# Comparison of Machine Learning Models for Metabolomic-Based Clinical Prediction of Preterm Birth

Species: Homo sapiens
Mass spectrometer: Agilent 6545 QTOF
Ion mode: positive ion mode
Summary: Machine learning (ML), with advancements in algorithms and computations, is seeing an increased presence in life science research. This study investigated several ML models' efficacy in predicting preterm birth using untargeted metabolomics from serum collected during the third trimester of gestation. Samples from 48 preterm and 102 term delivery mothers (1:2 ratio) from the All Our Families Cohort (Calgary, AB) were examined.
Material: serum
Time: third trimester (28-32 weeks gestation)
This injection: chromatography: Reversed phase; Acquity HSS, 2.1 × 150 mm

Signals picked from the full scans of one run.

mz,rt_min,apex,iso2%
372.219,4.31,5.1e2,-
195.099,4.32,3.3e3,-
781.444,4.32,1.8e3,-
552.313,4.32,1.3e3,-
109.101,4.32,7.0e2,-
147.554,4.32,6.1e2,-
271.114,4.32,9.5e2,-
210.043,4.32,6.2e2,-
834.470,4.33,5.7e2,-
638.299,4.33,5.3e2,-
254.136,4.33,9.1e2,-
386.203,4.33,8.2e2,-
782.447,4.33,7.9e2,-
555.312,4.33,5.2e2,-
202.180,4.33,5.1e2,-
876.485,4.34,9.5e2,-
211.132,4.34,9.3e2,-
456.249,4.34,8.7e2,-
376.655,4.35,3.2e3,-
214.105,4.35,2.2e3,-
496.549,4.35,8.9e2,-
779.432,4.35,7.2e2,-
507.195,4.35,6.8e2,-
174.068,4.35,6.1e2,-
766.301,4.35,5.8e2,-
197.078,4.35,3.2e3,-
376.906,4.35,2.4e3,-
752.303,4.35,1.8e3,-
755.310,4.35,1.3e3,-
560.311,4.35,6.8e2,-
283.114,4.36,9.2e2,-
136.075,4.36,8.4e2,-
763.292,4.36,6.9e2,-
196.094,4.36,2.1e3,-
400.219,4.37,1.1e3,-
441.738,4.37,5.7e2,-
114.091,4.37,5.5e2,-
189.050,4.37,5.5e2,-
990.568,4.37,1.2e3,-
120.056,4.37,1.1e3,-
419.755,4.37,9.7e2,-
816.460,4.37,9.2e2,-
427.753,4.37,5.4e2,-
763.434,4.38,3.5e3,-
545.268,4.38,7.0e2,-
583.310,4.38,5.6e2,-
167.067,4.38,5.3e2,-
721.388,4.38,5.1e2,-
205.096,4.38,5.1e2,-
166.123,4.38,2.7e3,-
217.097,4.38,1.2e3,-
326.156,4.38,6.8e2,-
303.140,4.39,3.0e3,-
207.062,4.39,1.7e3,-
497.271,4.40,1.6e3,-
451.213,4.40,6.6e2,-
293.083,4.40,3.8e3,-
989.565,4.40,2.2e3,-
235.070,4.40,1.7e3,-
377.175,4.40,1.1e3,-
525.267,4.40,5.2e2,-
620.339,4.41,7.9e2,-
161.057,4.41,7.7e2,-
237.069,4.41,5.4e2,-
477.305,4.41,2.2e3,-
291.119,4.41,5.8e2,-
505.871,4.42,7.9e2,-
269.185,4.42,6.0e2,-
739.329,4.42,2.4e3,-
750.319,4.42,5.5e2,-
609.789,4.43,2.6e3,-
848.486,4.43,1.2e3,-
252.066,4.43,1.2e3,-
506.277,4.43,8.8e2,-
419.511,4.43,8.3e2,-
230.084,4.43,6.8e2,-
183.101,4.43,1.4e3,-
663.381,4.43,8.2e2,-
403.238,4.43,8.2e2,-
111.116,4.43,7.4e2,-
303.167,4.43,5.9e2,-
172.133,4.43,5.5e2,-
497.773,4.44,7.1e2,-
749.381,4.45,2.8e3,12
849.488,4.45,5.8e2,-
300.104,4.45,2.3e3,-
171.099,4.45,2.2e3,-
516.757,4.45,1.8e3,-
347.159,4.45,1.2e3,-
892.512,4.45,1.0e3,-
746.418,4.45,8.7e2,-
475.791,4.45,5.7e2,-
275.136,4.46,2.6e3,-
139.075,4.46,9.0e2,-
242.148,4.46,7.3e2,-
281.135,4.47,5.8e2,-
777.448,4.47,5.1e2,-
874.502,4.47,2.4e3,-
285.130,4.47,2.1e3,-
973.562,4.47,9.7e2,-
455.261,4.48,3.3e3,-
257.099,4.48,1.7e3,-
209.115,4.48,1.7e3,-
251.088,4.48,1.2e3,-
258.130,4.48,1.2e3,-
155.106,4.48,7.7e2,-
254.174,4.48,1.2e3,-
223.153,4.48,1.0e3,-
483.286,4.48,5.6e2,-
267.119,4.49,2.3e3,-
240.179,4.49,2.1e3,-
179.067,4.49,1.5e3,-
331.171,4.49,5.3e2,-
185.128,4.50,2.2e3,-
175.131,4.50,8.1e2,-
153.090,4.50,7.4e2,-
407.223,4.50,2.0e3,-
475.289,4.50,9.4e2,-
175.073,4.51,3.3e3,-
511.286,4.51,1.0e3,-
120.080,4.51,6.7e2,-
344.193,4.51,5.9e2,-
608.339,4.52,1.7e3,-
552.806,4.52,1.3e3,-
409.156,4.52,1.2e3,-
194.115,4.52,9.8e2,-
283.163,4.52,7.4e2,-
197.115,4.53,3.6e3,-
566.329,4.53,2.5e3,-
530.824,4.53,9.1e2,-
583.823,4.53,5.1e2,-
207.099,4.54,1.0e3,-
731.407,4.54,6.3e2,-
166.086,4.54,1.4e3,-
561.810,4.54,1.0e3,-
927.528,4.54,5.6e2,-
559.813,4.54,5.6e2,-
616.342,4.54,5.3e2,-
857.486,4.54,5.3e2,-
608.841,4.55,1.1e3,-
959.555,4.55,9.9e2,-
191.028,4.55,7.1e2,-
476.268,4.55,5.1e2,-
617.344,4.56,1.1e3,-
129.091,4.56,8.1e2,-
541.815,4.56,6.4e2,-
985.570,4.56,1.6e3,-
230.107,4.56,7.7e2,-
560.807,4.56,5.4e2,-
210.109,4.57,3.7e3,-
269.098,4.57,1.6e3,-
253.140,4.57,1.5e3,-
170.117,4.57,6.5e2,-
212.096,4.57,6.0e2,-
294.691,4.57,1.1e3,-
617.846,4.57,8.3e2,-
111.080,4.57,7.8e2,-
248.125,4.57,6.7e2,-
386.203,4.58,2.3e3,-
421.202,4.58,6.6e2,-
313.664,4.58,6.3e2,-
588.373,4.58,2.1e3,-
218.175,4.58,1.1e3,-
123.080,4.59,2.1e3,-
567.327,4.59,1.1e3,-
358.208,4.59,8.6e2,-
196.096,4.59,6.0e2,-
206.079,4.59,5.2e2,-
257.135,4.59,2.0e3,-
121.101,4.59,7.4e2,-
525.287,4.60,3.5e3,-
929.544,4.60,3.2e3,-
347.166,4.60,2.0e3,-
199.131,4.60,1.5e3,-
324.143,4.60,1.4e3,-
283.163,4.60,1.2e3,-
586.357,4.60,9.4e2,-
255.120,4.61,2.7e3,-
402.234,4.61,1.4e3,-
245.087,4.62,1.4e3,-
118.050,4.62,1.4e3,-
337.211,4.63,1.7e3,-
641.890,4.63,6.1e2,-
106.991,4.63,6.0e2,-
182.078,4.63,5.9e2,-
209.078,4.63,3.9e3,-
251.146,4.63,2.7e3,-
138.062,4.63,2.1e3,-
393.180,4.63,1.1e3,-
265.104,4.63,1.0e3,-
143.060,4.63,8.5e2,-
287.151,4.63,8.1e2,-
58.065,4.64,3.7e3,-
193.079,4.64,2.1e3,-
83.530,4.64,1.2e3,-
144.549,4.64,9.7e2,-
393.195,4.64,7.0e2,-
114.091,4.64,6.2e2,-
451.249,4.64,1.3e3,-
311.079,4.64,5.7e2,-
475.323,4.65,5.6e2,-
203.044,4.66,6.1e2,-
252.158,4.66,5.1e2,-
192.101,4.66,1.9e3,-
139.075,4.66,1.4e3,-
137.096,4.66,9.3e2,-
234.122,4.66,5.3e2,-
221.077,4.67,1.1e3,-
359.154,4.67,8.1e2,-
143.070,4.67,1.4e3,-
307.099,4.67,1.1e3,-
663.874,4.67,1.0e3,-
263.124,4.67,8.0e2,-
195.099,4.68,3.4e3,-
199.028,4.68,2.8e3,-
120.531,4.68,2.5e3,-
111.043,4.68,1.3e3,-
97.065,4.68,1.3e3,-
177.073,4.68,1.1e3,-
337.172,4.68,8.9e2,-
180.054,4.68,6.8e2,-
233.114,4.68,1.8e3,-
115.075,4.68,1.3e3,-
111.525,4.68,1.1e3,-
672.878,4.68,8.8e2,-
100.017,4.68,6.4e2,-
365.116,4.68,5.3e2,-
91.011,4.69,6.4e2,-
699.439,4.70,7.6e2,-
213.073,4.71,9.3e2,-
350.224,4.71,9.3e2,-
291.079,4.71,8.7e2,-
279.119,4.71,8.5e2,-
728.914,4.71,8.2e2,-
642.390,4.71,5.2e2,-
283.151,4.71,2.6e3,-
163.549,4.71,1.8e3,-
719.408,4.71,1.5e3,-
471.736,4.71,1.4e3,-
169.086,4.71,1.4e3,-
143.036,4.71,9.7e2,-
301.161,4.71,6.8e2,-
531.801,4.71,5.2e2,-
386.203,4.72,2.3e3,-
143.118,4.72,1.7e3,-
257.135,4.72,1.5e3,-
774.942,4.72,1.1e3,-
298.127,4.72,1.1e3,-
250.143,4.72,1.1e3,-
622.355,4.72,7.1e2,-
289.101,4.72,7.1e2,-
695.393,4.72,5.4e2,-
734.421,4.72,5.2e2,-
335.135,4.72,1.7e3,-
728.412,4.72,1.3e3,-
211.131,4.72,1.3e3,-
223.110,4.72,1.1e3,-
726.414,4.72,6.9e2,-
569.313,4.73,2.2e3,-
719.909,4.73,9.9e2,-
103.054,4.73,8.4e2,-
671.875,4.73,5.6e2,-
615.345,4.73,5.3e2,-
805.960,4.74,6.2e2,-
775.444,4.74,1.3e3,-
265.121,4.74,9.4e2,-
840.484,4.74,6.9e2,-
733.423,4.74,5.9e2,-
790.456,4.74,5.4e2,-
680.389,4.74,5.4e2,-
791.455,4.74,5.3e2,-
677.397,4.75,2.0e3,-
783.946,4.75,1.2e3,-
597.766,4.75,1.0e3,-
806.460,4.75,6.3e2,-
670.881,4.75,5.3e2,-
726.915,4.75,5.1e2,-
411.495,4.76,8.4e2,-
253.140,4.77,2.0e3,-
383.129,4.77,1.5e3,-
608.755,4.77,1.1e3,-
587.335,4.77,7.3e2,-
783.444,4.77,5.5e2,-
525.738,4.77,1.1e3,-
839.983,4.77,9.7e2,-
592.344,4.77,9.3e2,-
323.094,4.77,8.4e2,-
217.083,4.77,8.0e2,-
414.234,4.77,7.7e2,-
451.216,4.77,7.2e2,-
775.945,4.77,6.4e2,-
283.114,4.78,7.9e2,-
126.091,4.78,3.4e3,-
830.476,4.78,1.4e3,-
231.098,4.78,9.6e2,-
135.080,4.78,9.1e2,-
363.477,4.78,7.3e2,-
126.593,4.78,6.0e2,-
554.248,4.78,5.7e2,-
580.259,4.78,5.5e2,-
427.740,4.78,5.4e2,-
251.175,4.79,2.7e3,-
121.088,4.79,1.3e3,-
782.944,4.79,7.6e2,-
261.068,4.79,6.3e2,-
917.528,4.79,6.3e2,-
495.275,4.79,6.1e2,-
223.142,4.79,5.7e2,-
209.115,4.79,3.2e3,-
831.479,4.79,8.4e2,-
275.124,4.79,5.2e2,-
405.758,4.80,8.4e2,-
265.140,4.80,8.4e2,-
132.039,4.80,7.9e2,-
642.869,4.80,6.9e2,-
391.192,4.80,1.5e3,-
666.269,4.80,1.4e3,-
839.481,4.80,1.2e3,-
698.404,4.80,7.2e2,-
790.953,4.80,5.8e2,-
861.995,4.80,5.2e2,-
112.533,4.80,5.1e2,-
655.279,4.81,1.3e3,-
449.837,4.81,8.2e2,-
791.798,4.81,7.6e2,-
887.013,4.81,6.4e2,-
894.512,4.81,5.7e2,-
838.978,4.81,5.1e2,-
269.135,4.82,3.5e3,-
161.057,4.82,3.1e3,-
197.078,4.82,3.1e3,-
306.205,4.82,2.2e3,-
864.407,4.82,1.2e3,-
260.139,4.82,7.9e2,-
189.050,4.82,6.9e2,-
416.749,4.82,5.9e2,-
432.708,4.82,5.8e2,-
165.088,4.82,3.4e3,-
122.059,4.82,1.7e3,-
538.808,4.82,1.2e3,-
215.125,4.82,1.1e3,-
792.199,4.82,7.2e2,-
219.099,4.82,7.2e2,-
565.225,4.82,5.6e2,-
197.116,4.83,1.1e3,-
895.015,4.83,1.0e3,-
791.997,4.83,6.7e2,-
576.214,4.83,5.2e2,-
886.010,4.83,1.0e3,-
580.344,4.83,9.0e2,32
110.060,4.83,6.8e2,-
781.949,4.83,5.2e2,-
475.324,4.84,3.7e3,-
95.085,4.84,1.0e3,-
594.844,4.84,9.3e2,-
233.114,4.84,8.5e2,-
613.338,4.84,8.5e2,-
109.101,4.84,8.2e2,-
951.050,4.84,8.1e2,-
203.066,4.84,5.4e2,-
837.984,4.84,5.3e2,-
527.817,4.84,5.1e2,-
172.133,4.84,1.2e3,-
318.163,4.84,1.1e3,-
195.118,4.84,9.6e2,-
525.301,4.84,8.0e2,-
698.904,4.84,5.7e2,-
753.937,4.84,5.7e2,-
957.572,4.85,1.9e3,-
297.179,4.85,1.8e3,-
201.111,4.85,8.4e2,-
893.017,4.85,5.8e2,-
455.261,4.85,5.3e2,-
157.085,4.85,1.7e3,-
273.130,4.85,1.7e3,-
788.465,4.85,1.5e3,-
388.156,4.85,8.4e2,-
224.126,4.85,7.1e2,-
837.482,4.85,7.0e2,-
809.471,4.85,6.9e2,-
483.775,4.85,6.0e2,-
137.059,4.85,5.7e2,-
902.020,4.85,5.6e2,-
950.548,4.86,9.1e2,-
941.544,4.86,9.0e2,-
141.536,4.86,8.7e2,-
461.794,4.86,5.4e2,-
98.044,4.87,9.8e2,-
516.826,4.87,7.5e2,-
98.975,4.87,6.1e2,-
844.490,4.87,5.6e2,-
101.059,4.87,5.6e2,-
247.054,4.87,2.2e3,-
317.155,4.87,1.4e3,-
483.274,4.87,1.0e3,-
469.276,4.87,7.5e2,-
200.059,4.87,6.9e2,-
207.099,4.88,3.1e3,-
389.176,4.88,1.6e3,-
461.292,4.88,9.3e2,-
